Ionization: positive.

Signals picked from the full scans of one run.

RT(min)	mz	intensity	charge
2.09	101.045	1.1e1	-
2.10	130.009	1.1e1	-
2.11	307.096	2.0e1	-
2.13	171.030	4.9e1	-
2.13	183.058	4.1e0	-
2.16	100.511	8.4e0	-
2.16	117.939	4.7e0	-
2.16	139.995	3.0e0	-
2.18	111.983	7.3e0	-
2.19	139.025	1.7e1	-
2.20	111.029	3.0e1	-
2.22	141.962	7.4e1	-
2.22	186.959	4.2e1	-
2.22	129.052	1.1e1	-
2.22	113.969	3.3e1	-
2.23	130.008	1.0e1	-
2.25	172.002	1.4e1	-
2.25	137.057	5.1e0	-
2.26	100.503	5.1e0	-
2.27	128.956	3.1e1	-
2.27	102.093	6.9e0	-
2.27	112.026	5.7e0	-
2.28	209.045	2.8e1	-
2.28	267.055	1.2e1	-
2.28	144.978	4.1e0	-
2.30	111.985	4.2e0	-
2.31	157.994	1.8e1	-
2.31	110.019	1.1e1	-
2.32	156.955	7.1e0	-
2.32	185.989	5.1e0	-
2.33	102.014	9.5e0	-
2.33	101.045	1.2e1	-
2.40	141.963	7.8e1	-
2.40	117.924	6.1e0	-
2.41	184.980	1.5e1	-
2.42	155.022	1.1e1	-
2.44	182.956	1.1e1	-
2.44	119.062	5.1e0	-
2.46	391.296	7.1e0	-
2.47	142.960	6.1e0	-
2.49	143.958	1.3e1	-
2.50	100.514	1.0e1	-
2.52	128.951	2.5e1	-
2.52	139.024	1.7e1	-
2.54	139.010	9.7e0	-
2.55	154.965	7.6e0	-
2.57	128.947	1.8e1	-
2.57	129.044	1.3e1	-
2.60	128.964	2.4e1	-
2.60	112.014	1.2e1	-
2.60	143.963	1.0e1	-
2.61	112.962	5.1e0	-
2.62	113.967	3.8e1	-
2.63	130.969	7.4e1	-
2.66	370.008	6.5e1	-
2.70	172.003	1.3e1	-
2.71	110.024	1.6e1	-
2.71	130.964	6.0e1	-
2.71	186.959	4.1e1	-
2.72	100.505	7.6e0	-
2.72	307.053	6.1e0	-
2.73	111.024	5.2e1	-
2.73	156.967	1.1e1	-
2.76	130.970	7.0e1	-
2.76	169.983	1.1e1	-
2.78	404.137	7.3e1	-
2.78	171.986	1.6e1	-
2.79	158.003	3.2e1	-
2.79	129.037	1.3e1	-
2.79	147.055	1.0e1	-
2.81	141.964	5.5e1	-
2.81	117.949	9.1e0	-
2.82	113.966	4.2e1	-
2.84	210.913	9.1e0	-
2.85	137.054	3.0e0	-
2.86	112.022	1.4e1	-
2.88	113.960	2.5e1	-
2.89	157.096	7.0e0	-
2.91	145.952	7.1e0	-
2.94	100.509	7.5e0	-
2.95	130.968	6.3e1	-
2.96	111.024	4.6e1	-
2.98	154.983	1.7e1	-
2.98	129.040	8.1e0	-
3.00	128.958	3.2e1	-
3.01	307.090	3.0e0	-
3.04	114.966	8.0e0	-
3.05	171.989	1.7e1	-
3.06	113.968	3.3e1	-
3.06	149.958	8.6e0	-
3.06	100.007	4.1e0	-
3.07	158.000	2.7e1	-
3.08	111.025	4.9e1	-
3.09	157.042	9.1e0	-
3.09	100.520	9.1e0	-
3.09	102.097	8.1e0	-
3.10	184.984	1.1e1	-
3.14	154.981	1.5e1	-
3.15	159.957	1.0e1	-
3.15	186.960	4.3e1	-
